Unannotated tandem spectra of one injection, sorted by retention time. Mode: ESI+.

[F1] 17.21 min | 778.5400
strong (>30%): 146.9820 595.4703 719.4623 778.5358
medium (5-30%): 573.4878
weak (<5%): 184.0736 439.2217 465.2378 524.3097

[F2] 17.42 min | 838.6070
strong (>30%): 502.3645 653.4882 778.4838 779.5526 780.5115
medium (5-30%): 476.2695 524.4617 735.5285 753.3484 791.5872 806.3958 819.8676 820.6341 821.3754

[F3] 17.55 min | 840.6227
strong (>30%): 782.4734
medium (5-30%): 500.2673 502.3143 778.8240 780.4988 781.4781 804.5103 820.5540 822.6124 840.6327
weak (<5%): 559.3394 560.2316 599.5726 793.5698

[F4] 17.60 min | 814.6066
strong (>30%): 184.0737 502.3296 503.3329
medium (5-30%): 104.1066 125.0004 181.0265 319.1952 443.2576 504.3435 524.3125 526.3322 599.5076 796.5823
weak (<5%): 163.0150

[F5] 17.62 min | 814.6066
strong (>30%): 756.4685
medium (5-30%): 502.2512 503.3793 629.4844 672.9423 673.9899 755.5187
weak (<5%): 183.9747 504.2593 674.8716 754.3792 795.5942 796.6089 797.5593

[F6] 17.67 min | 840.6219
strong (>30%): 782.6063
medium (5-30%): 502.3483 560.4870 780.7031 781.5927 808.7612 822.7376
weak (<5%): 285.1662 501.5012 556.3302 559.6576 755.4139 758.4286 821.7449

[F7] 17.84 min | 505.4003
strong (>30%): 487.5235 496.9358
medium (5-30%): 297.2669 431.3503 445.0692 447.2231 486.7394 488.3807 489.0339 493.7750
weak (<5%): 209.0947 357.2805 421.2121 429.2049

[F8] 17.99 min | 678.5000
strong (>30%): 537.4788
medium (5-30%): 535.4720 536.4761
weak (<5%): 95.0854 97.1010 109.1012 121.1013 133.0862 135.1170 184.0736 209.1902 210.1939 253.2519 254.2563

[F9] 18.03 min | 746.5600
strong (>30%): 183.9818
medium (5-30%): 184.9836 186.0126 547.2793 622.4061 728.5342
weak (<5%): 362.1815 385.1519 503.3262 605.5069 611.5541 686.5117 727.6295 729.5168

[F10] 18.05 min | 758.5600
strong (>30%): 183.9525
medium (5-30%): 184.9245 185.9225 698.4160
weak (<5%): 281.0894 502.3602 503.1754 535.4369 634.5785 699.2712 739.7137 740.6859 741.5038

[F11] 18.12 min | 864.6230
strong (>30%): 806.4794 846.5013
medium (5-30%): 520.5062 521.4362 522.3818
weak (<5%): 502.3843 538.5214 539.7202 540.4023 550.3841 679.3837 684.6147 805.1698 844.5654

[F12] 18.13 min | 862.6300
strong (>30%): 520.4108 844.5236
medium (5-30%): 538.3954
weak (<5%): 264.1930 502.4792 682.4706 700.4333

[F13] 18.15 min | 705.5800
strong (>30%): 184.0736
medium (5-30%): 185.0772 186.0779
weak (<5%): 125.0000

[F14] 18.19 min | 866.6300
strong (>30%): 808.5104 828.5119
medium (5-30%): 807.5213 829.5625 848.5319
weak (<5%): 478.3578 522.4683 523.4830 683.4301 806.2762 809.2897 815.2619 836.2290 844.5178

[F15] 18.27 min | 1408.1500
strong (>30%): 703.6519 704.5769 886.6300 887.6162
medium (5-30%): 705.5334 888.5977
weak (<5%): 367.1158 685.5614 686.5742 717.6122 718.5872 807.7106

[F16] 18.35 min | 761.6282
strong (>30%): 184.0735 578.5666
medium (5-30%): 124.9998 146.9820 185.0757 444.2166 502.4997 577.5593 682.4496 702.5613
weak (<5%): 104.1076 336.7638 478.3259 502.3327

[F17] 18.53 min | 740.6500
strong (>30%): 183.9952 710.6995
medium (5-30%): 185.0148 186.0319 711.5119 722.5998
weak (<5%): 462.9611 480.5107 520.5547 521.5400 555.5059 556.6992 599.5292 721.6007

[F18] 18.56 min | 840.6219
strong (>30%): 782.5244
medium (5-30%): 781.6372 840.6283
weak (<5%): 718.4757 754.6923 755.5740 780.5912 808.6004 822.6337

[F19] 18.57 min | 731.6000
strong (>30%): 184.0735
medium (5-30%): 185.0771 186.0778
weak (<5%): 124.9998

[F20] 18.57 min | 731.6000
strong (>30%): 183.9828
medium (5-30%): 184.9826 186.0225 713.5615
weak (<5%): 682.2122

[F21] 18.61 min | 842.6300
strong (>30%): 146.9821 184.0735 478.3297 599.5043 621.4865 820.5161
medium (5-30%): 282.0432 313.2744 526.3298 565.2171 624.2973 745.4771 761.4459 804.5513

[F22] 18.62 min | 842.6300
strong (>30%): 784.5233 804.4382
medium (5-30%): 783.4733 805.4515
weak (<5%): 183.9617 657.5271 745.4744 760.5838 781.2562 782.5110 811.7365 813.6780 820.4100 824.3130

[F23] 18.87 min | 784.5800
strong (>30%): 183.9535
medium (5-30%): 184.9696 724.4187
weak (<5%): 186.0057 497.3143 527.4059 600.4988 723.5052 725.4835

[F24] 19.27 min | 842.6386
strong (>30%): 783.3853 784.5659
medium (5-30%): 526.2432 659.3746 782.3958 810.4128
weak (<5%): 385.2314 502.2225 504.3442 610.2410 657.5009 701.1989 776.7687 812.5389

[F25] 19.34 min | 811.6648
strong (>30%): 183.9466
medium (5-30%): 184.9366 753.5925
weak (<5%): 185.9695 548.2068 751.4709 752.4651 793.4037 794.4099

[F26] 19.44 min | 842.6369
strong (>30%): 784.5261
medium (5-30%): 775.5574 776.7024 783.5162 810.4693
weak (<5%): 526.3151 527.5244 701.4443 782.5186 792.6188 806.5334 830.5942 832.5272 833.3706

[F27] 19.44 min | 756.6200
strong (>30%): 184.0737 185.0773
medium (5-30%): 186.0780
weak (<5%): 125.0001 187.0814 756.6248

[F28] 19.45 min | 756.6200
strong (>30%): 183.9696 184.9706
medium (5-30%): 185.9606
weak (<5%): 187.0504 484.2475 631.3813 632.4664 634.6127

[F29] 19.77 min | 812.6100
strong (>30%): 183.9988
medium (5-30%): 184.9899 769.3544
weak (<5%): 186.0055 367.1722 522.4125 523.3891 524.2789 546.2856 671.4244 752.5029 753.5336 780.5424

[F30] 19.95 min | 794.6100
strong (>30%): 183.9838 735.3381
medium (5-30%): 611.3995 736.3498
weak (<5%): 184.9407 508.2818 589.4496 612.3854

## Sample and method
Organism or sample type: Homo sapiens
Acquired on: LTQ Velos ETD
Clinical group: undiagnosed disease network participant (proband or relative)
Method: LC-MS/MS lipidomics, positive mode
Material: blood plasma
Title: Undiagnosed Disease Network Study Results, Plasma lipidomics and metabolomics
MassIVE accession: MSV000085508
